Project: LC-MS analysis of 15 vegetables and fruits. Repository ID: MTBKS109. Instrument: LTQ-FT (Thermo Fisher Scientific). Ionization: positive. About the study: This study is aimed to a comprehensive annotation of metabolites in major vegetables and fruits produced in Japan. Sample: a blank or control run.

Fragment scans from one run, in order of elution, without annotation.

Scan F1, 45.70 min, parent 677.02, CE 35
  331.37(190)
  348.98(153)
  396.54(190)
  416.87(383)
  432.31(738)
  486.03(157)
  503.29(138)
  542.35(106)
  612.70(583)
  620.65(125)
  632.49(145)
  634.74(178)
  645.29(303)
  649.25(222)
  658.58(999)
  659.37(370)
  661.96(204)
  676.72(119)

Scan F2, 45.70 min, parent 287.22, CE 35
  98.75(67)
  110.93(67)
  123.05(72)
  149.07(117)
  187.01(80)
  189.07(80)
  199.04(193)
  213.09(124)
  214.29(64)
  223.06(85)
  227.06(204)
  245.22(150)
  246.05(293)
  250.87(93)
  259.21(114)
  269.18(999)
  270.08(64)
  272.37(60)

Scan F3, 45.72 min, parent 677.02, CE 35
  278.66(999)
  338.58(766)
  404.05(458)
  475.20(174)
  485.40(223)
  521.91(292)
  582.47(583)
  586.98(890)
  593.35(380)
  604.99(431)
  617.75(390)
  631.26(893)
  633.16(238)
  634.08(144)
  635.37(583)
  655.30(818)
  658.50(516)
  676.75(499)

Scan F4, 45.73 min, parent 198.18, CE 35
  68.88(405)
  71.90(167)
  78.87(205)
  80.91(451)
  82.84(951)
  85.96(200)
  92.90(399)
  94.88(487)
  96.79(999)
  99.91(361)
  106.98(508)
  110.94(397)
  114.03(265)
  121.00(584)
  124.98(165)
  128.07(189)
  155.91(179)
  180.06(287)

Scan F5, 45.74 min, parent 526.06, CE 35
  177.04(340)
  199.14(170)
  204.76(350)
  222.87(174)
  239.54(281)
  309.28(200)
  327.24(350)
  367.08(292)
  368.14(150)
  371.35(249)
  397.22(174)
  463.80(176)
  489.62(287)
  506.04(513)
  507.08(112)
  508.28(416)
  508.98(999)
  510.15(149)

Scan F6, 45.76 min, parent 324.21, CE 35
  212.07(37)
  268.11(999)

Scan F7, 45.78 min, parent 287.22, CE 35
  94.87(51)
  123.04(81)
  124.67(54)
  132.84(58)
  149.11(66)
  161.09(56)
  171.10(72)
  173.20(46)
  187.14(53)
  193.11(47)
  199.24(79)
  224.84(166)
  231.11(76)
  245.27(89)
  246.04(293)
  250.98(49)
  259.07(62)
  269.10(999)

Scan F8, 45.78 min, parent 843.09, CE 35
  376.02(620)
  454.46(999)
  798.96(619)
  815.58(719)
  824.63(184)
  842.88(662)

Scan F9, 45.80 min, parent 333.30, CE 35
  116.80(290)
  123.05(64)
  138.94(106)
  140.97(135)
  166.94(75)
  175.08(104)
  193.03(999)
  198.45(219)
  222.03(65)
  256.99(240)
  269.66(157)
  287.22(361)
  288.48(98)
  291.18(81)
  291.95(308)
  305.18(120)
  315.00(453)
  333.34(67)

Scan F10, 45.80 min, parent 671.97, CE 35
  213.29(306)
  265.14(391)
  382.64(179)
  390.38(347)
  397.21(344)
  411.34(204)
  446.98(280)
  455.20(999)
  473.29(339)
  484.41(145)
  491.62(210)
  509.01(902)
  530.93(281)
  558.29(552)
  630.93(223)
  653.60(449)
  654.43(249)
  671.85(514)

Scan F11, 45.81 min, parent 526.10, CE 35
  176.57(151)
  205.03(154)
  220.96(172)
  283.19(126)
  301.98(156)
  309.24(155)
  327.09(503)
  367.12(251)
  385.13(999)
  420.28(232)
  480.09(446)
  489.69(168)
  499.00(179)
  499.68(165)
  507.49(629)
  508.39(652)
  509.16(646)
  510.97(442)

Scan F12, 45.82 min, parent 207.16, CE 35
  88.89(268)
  100.88(16)
  106.99(42)
  119.00(24)
  122.98(21)
  132.87(525)
  135.05(12)
  144.94(351)
  149.06(19)
  150.99(999)
  160.94(23)
  163.05(23)
  165.02(47)
  165.92(44)
  178.85(36)
  189.06(154)

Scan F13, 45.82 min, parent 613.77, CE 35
  280.01(194)
  305.28(443)
  306.48(540)
  307.58(999)
  308.31(283)
  350.77(295)
  355.32(343)
  396.71(219)
  415.22(831)
  436.90(217)
  455.13(343)
  473.14(479)
  513.04(509)
  567.26(302)
  568.97(340)
  589.64(462)
  593.74(338)
  595.35(913)

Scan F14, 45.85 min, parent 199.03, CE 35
  68.77(463)
  71.90(283)
  81.03(556)
  82.95(879)
  85.86(264)
  92.94(369)
  94.89(488)
  96.89(999)
  99.92(384)
  106.96(721)
  110.98(775)
  113.96(427)
  120.98(639)
  157.40(721)
  158.03(862)
  163.10(314)
  180.50(459)
  181.19(695)

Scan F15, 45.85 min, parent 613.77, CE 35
  218.98(387)
  305.32(496)
  306.82(999)
  307.54(328)
  349.21(342)
  405.38(334)
  415.46(334)
  455.26(473)
  463.63(464)
  473.36(442)
  512.56(408)
  531.08(342)
  557.85(267)
  567.86(295)
  571.13(329)
  582.39(364)
  592.98(356)
  595.67(355)

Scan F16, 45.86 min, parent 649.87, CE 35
  313.17(287)
  383.39(576)
  387.10(619)
  508.18(180)
  564.01(289)
  586.26(419)
  592.13(280)
  594.67(227)
  603.36(217)
  606.55(284)
  613.67(238)
  619.89(267)
  623.25(415)
  626.36(499)
  631.32(946)
  633.14(488)
  643.44(999)

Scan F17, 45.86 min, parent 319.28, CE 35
  116.93(196)
  121.08(71)
  140.92(85)
  146.91(59)
  150.95(74)
  178.96(999)
  198.69(90)
  217.00(69)
  255.79(69)
  262.43(63)
  273.18(99)
  274.09(72)
  277.86(164)
  283.03(137)
  290.73(139)
  291.42(58)
  298.38(69)
  301.13(672)

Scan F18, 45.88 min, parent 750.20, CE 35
  398.38(415)
  511.47(999)
  645.06(482)
  655.78(777)
  668.79(384)
  694.43(331)
  703.98(220)
  714.01(298)
  724.77(298)
  750.50(426)

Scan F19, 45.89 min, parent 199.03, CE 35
  68.82(269)
  80.81(387)
  82.90(597)
  85.95(155)
  92.99(353)
  94.87(341)
  96.91(776)
  100.01(243)
  106.92(421)
  110.99(440)
  113.92(199)
  120.85(543)
  127.94(167)
  138.91(140)
  157.83(999)
  163.09(157)
  180.26(181)
  181.02(407)

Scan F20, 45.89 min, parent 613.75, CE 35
  220.45(174)
  267.08(167)
  306.22(345)
  307.43(999)
  343.17(498)
  350.52(163)
  454.94(168)
  463.48(157)
  473.21(161)
  483.66(236)
  517.00(212)
  539.09(189)
  559.01(626)
  562.20(227)
  567.58(554)
  578.92(200)
  592.73(438)
  613.62(761)

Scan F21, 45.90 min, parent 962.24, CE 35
  735.81(995)
  847.81(314)
  929.37(221)
  944.60(733)
  947.32(944)
  948.96(999)

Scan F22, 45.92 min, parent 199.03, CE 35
  66.89(138)
  68.90(336)
  78.85(141)
  80.86(347)
  82.90(564)
  92.87(246)
  94.83(283)
  96.95(614)
  99.97(212)
  106.91(391)
  110.81(488)
  113.99(178)
  120.96(251)
  124.96(213)
  138.97(160)
  157.90(999)
  180.21(165)
  181.02(479)

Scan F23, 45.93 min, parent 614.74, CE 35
  298.09(190)
  305.37(186)
  307.68(999)
  308.52(360)
  357.58(220)
  381.09(663)
  383.00(206)
  428.00(162)
  429.20(190)
  455.02(201)
  515.33(223)
  528.74(189)
  542.96(302)
  553.96(364)
  589.29(216)
  595.00(177)
  596.20(337)
  597.24(616)

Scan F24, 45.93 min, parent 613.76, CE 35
  221.04(275)
  234.82(219)
  305.30(505)
  306.33(340)
  307.35(487)
  351.13(377)
  358.39(326)
  397.35(502)
  413.59(243)
  455.00(298)
  537.64(452)
  541.84(444)
  567.20(831)
  568.19(442)
  577.64(861)
  595.11(999)
  602.36(295)
  604.48(461)

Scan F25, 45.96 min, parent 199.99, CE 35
  68.76(12)
  69.91(14)
  81.87(11)
  82.97(10)
  84.05(10)
  96.92(16)
  97.69(16)
  112.04(11)
  122.02(10)
  125.01(14)
  129.15(15)
  140.01(11)
  158.77(999)
  176.76(22)
  181.39(11)
  182.14(48)

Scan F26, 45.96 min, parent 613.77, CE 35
  219.21(424)
  265.07(339)
  305.46(780)
  306.31(999)
  307.24(745)
  349.13(542)
  397.30(502)
  415.32(490)
  422.05(356)
  455.01(491)
  471.51(842)
  524.03(435)
  525.44(367)
  551.18(339)
  567.80(777)
  569.74(752)
  596.11(439)
  613.89(714)

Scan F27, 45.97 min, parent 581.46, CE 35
  301.19(191)
  359.56(649)
  365.16(169)
  386.25(811)
  429.13(511)
  450.03(136)
  472.76(386)
  493.27(125)
  511.14(114)
  522.47(179)
  535.70(374)
  537.48(360)
  544.89(180)
  552.98(141)
  563.20(999)
  564.25(903)
  565.08(235)
  581.47(809)

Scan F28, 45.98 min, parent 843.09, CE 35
  255.25(154)
  630.39(367)
  692.86(324)
  696.10(660)
  722.45(296)
  796.40(391)
  811.82(604)
  822.87(505)
  823.75(230)
  825.70(999)

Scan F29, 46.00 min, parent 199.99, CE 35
  68.90(22)
  69.89(16)
  82.91(17)
  85.88(18)
  93.90(20)
  94.93(15)
  95.93(14)
  96.83(22)
  100.01(17)
  108.03(27)
  111.77(24)
  114.01(13)
  125.84(13)
  158.84(999)
  164.15(16)
  171.98(18)
  182.01(82)
  183.16(15)

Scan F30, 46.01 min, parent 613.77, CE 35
  282.36(154)
  306.43(300)
  307.43(967)
  344.24(199)
  349.50(381)
  358.92(195)
  381.27(146)
  397.01(377)
  406.85(156)
  455.12(835)
  473.08(342)
  555.74(279)
  566.82(174)
  568.63(223)
  569.25(160)
  572.48(999)
  575.19(459)
  595.16(387)

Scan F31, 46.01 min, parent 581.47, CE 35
  271.32(62)
  278.60(65)
  299.10(254)
  305.10(67)
  313.30(92)
  328.85(159)
  377.17(172)
  409.54(153)
  446.71(128)
  522.39(73)
  534.64(158)
  539.95(340)
  542.81(109)
  545.66(76)
  551.51(109)
  560.84(119)
  563.46(999)
  564.23(311)

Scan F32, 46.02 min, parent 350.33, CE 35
  171.96(66)
  191.08(64)
  206.10(76)
  209.11(134)
  225.16(66)
  269.08(83)
  287.05(154)
  288.27(108)
  301.22(67)
  305.04(472)
  306.07(74)
  307.14(93)
  308.61(272)
  318.94(180)
  323.22(78)
  332.20(593)
  333.16(999)
  341.72(83)

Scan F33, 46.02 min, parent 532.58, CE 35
  282.25(999)
  283.56(53)
  336.70(110)
  416.20(78)
  426.01(122)
  438.00(53)
  462.79(61)
  468.22(67)
  469.29(86)
  470.02(82)
  488.98(107)
  490.98(74)
  495.92(75)
  512.80(69)
  515.04(865)
  516.82(140)
  523.19(65)
  532.46(103)

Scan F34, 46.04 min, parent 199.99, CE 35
  68.88(24)
  80.84(18)
  81.97(13)
  83.99(13)
  93.95(14)
  95.00(12)
  97.85(14)
  99.92(16)
  111.93(13)
  129.02(16)
  154.15(12)
  156.97(15)
  157.75(20)
  158.81(999)
  164.08(17)
  171.80(17)
  181.04(18)
  181.97(62)

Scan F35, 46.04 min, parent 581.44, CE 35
  174.81(309)
  233.50(120)
  239.00(120)
  257.08(127)
  307.38(149)
  309.31(122)
  397.77(114)
  420.24(114)
  425.20(202)
  431.26(510)
  518.03(326)
  540.24(138)
  545.41(177)
  553.26(206)
  563.08(999)
  564.18(897)
  570.08(401)
  581.69(424)

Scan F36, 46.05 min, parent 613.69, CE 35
  305.31(564)
  306.55(682)
  309.06(852)
  349.50(690)
  406.90(339)
  415.22(999)
  455.24(470)
  473.41(430)
  477.10(346)
  543.42(688)
  555.24(796)
  567.61(613)
  570.97(359)
  571.85(665)
  576.05(532)
  595.17(999)
  596.31(802)
  613.61(483)

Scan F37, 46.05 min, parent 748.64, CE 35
  363.17(93)
  365.20(155)
  545.64(127)
  639.32(267)
  704.82(554)
  711.74(999)
  712.77(246)
  719.30(93)
  730.11(399)
  730.89(221)
  748.35(280)

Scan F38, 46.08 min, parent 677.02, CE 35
  306.51(157)
  338.44(101)
  453.05(134)
  464.31(88)
  482.99(359)
  521.60(123)
  530.36(143)
  588.38(94)
  596.38(162)
  602.44(95)
  606.01(339)
  618.21(92)
  631.01(184)
  634.31(105)
  640.73(517)
  641.36(147)
  658.78(999)
  659.54(152)

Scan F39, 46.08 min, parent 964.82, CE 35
  569.25(999)
  933.93(924)

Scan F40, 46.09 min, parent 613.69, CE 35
  306.51(133)
  307.30(138)
  309.28(92)
  415.25(288)
  419.28(150)
  453.40(85)
  526.04(125)
  545.87(95)
  556.12(122)
  566.81(141)
  568.03(87)
  569.67(73)
  583.93(73)
  589.74(341)
  595.19(859)
  596.00(999)
  604.76(182)
  613.65(230)

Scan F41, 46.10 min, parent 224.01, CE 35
  106.99(14)
  125.12(17)
  164.98(15)
  168.10(17)
  177.94(12)
  179.91(23)
  182.88(999)
  188.24(16)
  189.01(12)
  196.14(15)
  200.81(85)
  203.97(19)
  205.98(62)
  207.07(151)
  208.04(39)
  212.70(14)

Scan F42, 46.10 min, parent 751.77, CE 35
  265.04(338)
  431.45(314)
  549.81(175)
  566.56(683)
  596.04(577)
  670.92(245)
  691.47(646)
  693.04(320)
  705.80(222)
  712.48(307)
  713.80(237)
  714.81(323)
  715.63(584)
  731.81(485)
  733.79(475)
  751.75(999)

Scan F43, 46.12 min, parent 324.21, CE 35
  212.03(37)
  268.11(999)
  306.16(12)

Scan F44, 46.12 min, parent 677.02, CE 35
  417.30(130)
  481.81(109)
  546.79(308)
  569.37(148)
  580.62(204)
  587.26(242)
  601.66(167)
  622.33(955)
  630.84(236)
  632.12(116)
  634.44(184)
  635.97(669)
  649.26(352)
  656.68(418)
  658.52(144)
  659.45(999)
  664.18(570)
  673.15(370)

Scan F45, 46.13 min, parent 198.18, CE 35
  68.78(420)
  71.92(166)
  78.92(211)
  80.85(415)
  82.96(999)
  85.88(195)
  92.94(426)
  94.96(482)
  96.96(729)
  99.95(240)
  106.96(510)
  110.89(277)
  114.01(305)
  120.94(451)
  125.00(182)
  128.05(295)
  135.05(182)
  180.06(282)

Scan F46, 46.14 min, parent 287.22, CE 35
  125.04(77)
  135.05(72)
  145.05(64)
  157.07(69)
  162.99(105)
  175.04(80)
  177.00(64)
  189.05(61)
  199.17(190)
  200.94(59)
  223.03(60)
  225.07(81)
  231.10(77)
  241.13(61)
  244.59(62)
  245.88(260)
  251.12(73)
  269.11(999)

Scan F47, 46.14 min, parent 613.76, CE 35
  263.10(232)
  265.89(311)
  305.43(490)
  307.34(242)
  308.27(146)
  309.06(377)
  351.49(207)
  373.81(229)
  455.26(152)
  473.00(187)
  515.09(282)
  538.82(176)
  556.10(146)
  568.14(169)
  593.70(146)
  596.01(999)
  598.84(314)
  613.63(323)

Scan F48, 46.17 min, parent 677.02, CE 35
  350.00(239)
  399.34(175)
  429.09(464)
  485.01(326)
  495.33(180)
  522.07(218)
  606.93(129)
  618.12(142)
  659.14(999)
  674.78(503)

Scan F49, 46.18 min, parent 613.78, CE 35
  263.22(297)
  306.26(905)
  307.40(610)
  349.47(387)
  353.07(373)
  388.27(250)
  455.02(475)
  464.08(284)
  542.85(403)
  567.25(273)
  577.60(800)
  589.86(248)
  593.36(298)
  595.54(873)
  596.32(359)
  599.17(722)
  604.66(999)
  613.96(378)

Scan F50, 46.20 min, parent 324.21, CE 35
  212.00(35)
  268.11(999)

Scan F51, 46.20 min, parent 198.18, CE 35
  66.86(162)
  68.91(553)
  71.86(166)
  78.93(227)
  80.91(448)
  82.94(915)
  85.91(169)
  92.98(338)
  94.96(414)
  96.95(999)
  99.97(424)
  106.88(478)
  110.94(440)
  113.99(273)
  120.97(540)
  125.00(175)
  127.94(191)
  180.10(261)

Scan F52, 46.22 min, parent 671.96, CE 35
  222.93(253)
  230.88(302)
  323.19(283)
  330.21(210)
  395.41(294)
  397.24(231)
  513.41(295)
  573.29(302)
  598.79(532)
  606.66(406)
  611.83(212)
  626.37(762)
  628.11(553)
  645.06(754)
  653.31(399)
  654.28(999)
  662.40(378)

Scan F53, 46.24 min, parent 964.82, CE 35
  575.32(216)
  597.48(999)
  615.82(240)
  683.72(485)
  934.59(197)
  947.74(454)

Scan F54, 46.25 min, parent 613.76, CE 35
  221.00(261)
  222.95(383)
  227.31(365)
  305.37(698)
  307.36(999)
  308.27(736)
  349.48(765)
  414.95(450)
  455.04(601)
  553.94(730)
  567.48(693)
  568.40(654)
  569.77(365)
  573.22(310)
  590.80(235)
  595.38(695)
  596.21(328)
  597.03(275)

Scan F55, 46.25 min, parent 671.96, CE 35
  265.20(303)
  308.72(159)
  352.83(159)
  414.83(185)
  419.09(106)
  427.01(216)
  455.20(902)
  512.49(335)
  513.32(302)
  567.63(428)
  581.76(203)
  601.89(106)
  628.28(109)
  630.38(383)
  651.56(268)
  653.43(999)
  655.28(305)
  658.98(543)

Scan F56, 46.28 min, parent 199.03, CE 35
  68.82(304)
  71.91(135)
  80.80(348)
  82.87(485)
  85.83(167)
  92.96(319)
  94.91(285)
  96.97(440)
  100.00(271)
  106.87(378)
  110.22(143)
  110.98(445)
  120.87(407)
  128.01(215)
  138.97(160)
  157.16(156)
  157.93(999)
  181.04(429)

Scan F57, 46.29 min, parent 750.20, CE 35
  351.28(234)
  621.12(239)
  635.07(284)
  643.61(998)
  705.67(206)
  711.67(258)
  717.26(151)
  732.89(999)
  745.18(193)

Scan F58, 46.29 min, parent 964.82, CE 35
  597.54(130)
  653.94(110)
  710.54(565)
  837.92(753)
  922.40(200)
  944.30(307)
  945.11(999)
  964.82(643)

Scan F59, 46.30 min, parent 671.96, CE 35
  281.33(460)
  300.58(489)
  369.15(314)
  382.93(130)
  393.25(188)
  415.38(213)
  455.09(794)
  463.24(261)
  493.73(377)
  513.05(204)
  549.09(999)
  625.69(783)
  629.30(300)
  639.71(553)
  648.60(131)
  653.67(582)
  654.59(940)
  655.46(261)

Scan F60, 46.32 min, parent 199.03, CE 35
  68.87(392)
  78.92(226)
  80.93(399)
  82.87(650)
  92.76(338)
  94.93(371)
  96.96(504)
  98.05(277)
  99.72(377)
  106.96(319)
  111.03(571)
  113.96(217)
  120.88(445)
  127.95(150)
  157.18(290)
  157.99(999)
  163.13(179)
  181.05(602)

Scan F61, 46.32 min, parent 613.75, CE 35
  265.11(125)
  273.15(102)
  300.96(132)
  302.02(111)
  306.31(311)
  307.28(762)
  380.83(128)
  397.22(181)
  415.23(188)
  454.95(254)
  465.53(116)
  484.24(177)
  498.55(118)
  513.39(295)
  567.56(166)
  577.99(115)
  595.96(999)
  613.57(155)

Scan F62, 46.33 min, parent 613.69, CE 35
  176.97(246)
  306.18(654)
  307.44(931)
  309.25(496)
  348.89(284)
  357.28(230)
  385.13(260)
  397.42(209)
  415.32(353)
  455.17(928)
  473.17(315)
  484.00(213)
  567.45(203)
  578.30(370)
  593.36(333)
  595.49(999)
  596.40(437)
  613.59(253)

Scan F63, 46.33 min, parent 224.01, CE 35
  152.95(14)
  164.46(16)
  178.02(30)
  182.81(999)
  200.87(66)
  202.98(18)
  205.92(77)
  207.12(66)
  208.06(46)
  209.08(21)

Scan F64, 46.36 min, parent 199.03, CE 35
  68.88(438)
  71.91(266)
  80.91(578)
  82.90(970)
  92.96(395)
  94.94(314)
  96.92(591)
  100.01(251)
  106.89(433)
  110.98(617)
  113.98(224)
  120.89(501)
  124.87(234)
  127.98(272)
  142.04(207)
  157.81(999)
  163.03(207)
  181.08(391)

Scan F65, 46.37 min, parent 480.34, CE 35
  227.47(68)
  282.44(73)
  305.33(102)
  366.99(119)
  369.90(146)
  375.13(110)
  377.89(69)
  389.04(104)
  401.09(259)
  417.18(143)
  421.24(93)
  422.96(238)
  435.28(321)
  438.83(332)
  444.32(229)
  462.12(266)
  463.14(999)
  463.86(55)

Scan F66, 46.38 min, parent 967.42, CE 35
  684.77(450)
  713.26(343)
  860.84(503)
  930.92(578)
  939.90(824)
  946.51(999)

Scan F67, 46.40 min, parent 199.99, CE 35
  81.88(15)
  82.89(16)
  84.02(14)
  95.00(19)
  96.96(28)
  97.89(30)
  108.05(13)
  111.98(24)
  125.73(10)
  129.03(15)
  156.03(22)
  158.80(999)
  176.84(10)
  179.15(12)
  182.00(68)

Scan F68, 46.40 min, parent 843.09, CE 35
  247.15(266)
  414.48(701)
  498.17(441)
  537.39(648)
  620.37(418)
  681.19(225)
  711.56(345)
  778.79(193)
  780.48(488)
  790.05(798)
  797.09(999)
  809.33(514)
  823.32(491)
  824.05(172)

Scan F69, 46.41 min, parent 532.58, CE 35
  266.23(104)
  282.30(999)
  283.39(317)
  293.41(75)
  295.34(236)
  308.07(72)
  329.81(101)
  386.13(85)
  403.29(192)
  406.66(138)
  419.34(154)
  435.74(87)
  457.18(154)
  487.34(102)
  494.64(133)
  496.05(121)
  513.97(273)
  515.05(905)

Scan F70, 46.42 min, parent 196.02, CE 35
  80.84(61)
  89.98(23)
  109.83(23)
  110.90(60)
  121.83(31)
  133.93(67)
  136.21(48)
  137.88(228)
  138.96(438)
  140.06(69)
  151.79(33)
  154.16(228)
  154.97(999)
  168.10(76)
  175.31(52)
  177.87(340)
  179.03(37)
  184.37(46)

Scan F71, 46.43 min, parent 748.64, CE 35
  435.67(149)
  513.31(111)
  587.03(302)
  639.53(133)
  641.74(94)
  702.32(185)
  703.12(690)
  704.48(123)
  708.01(836)
  730.11(999)
  748.96(172)

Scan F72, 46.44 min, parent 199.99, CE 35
  68.71(33)
  80.88(17)
  81.96(22)
  82.98(22)
  94.92(17)
  96.02(24)
  96.89(29)
  97.94(24)
  107.88(24)
  114.04(12)
  121.97(13)
  135.93(21)
  155.83(14)
  157.12(14)
  158.21(36)
  158.85(999)
  181.39(19)
  182.06(57)

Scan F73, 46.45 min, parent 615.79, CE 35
  220.96(393)
  246.13(999)
  308.23(859)
  309.07(705)
  335.59(679)
  350.83(380)
  372.16(484)
  375.21(668)
  403.58(541)
  457.34(825)
  501.46(606)
  574.96(526)
  577.95(541)
  579.02(519)
  584.02(670)
  586.31(563)
  597.97(521)
  615.83(634)

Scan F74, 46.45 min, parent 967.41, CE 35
  537.11(706)
  686.01(379)
  874.68(635)
  920.95(506)
  949.30(182)
  967.70(999)
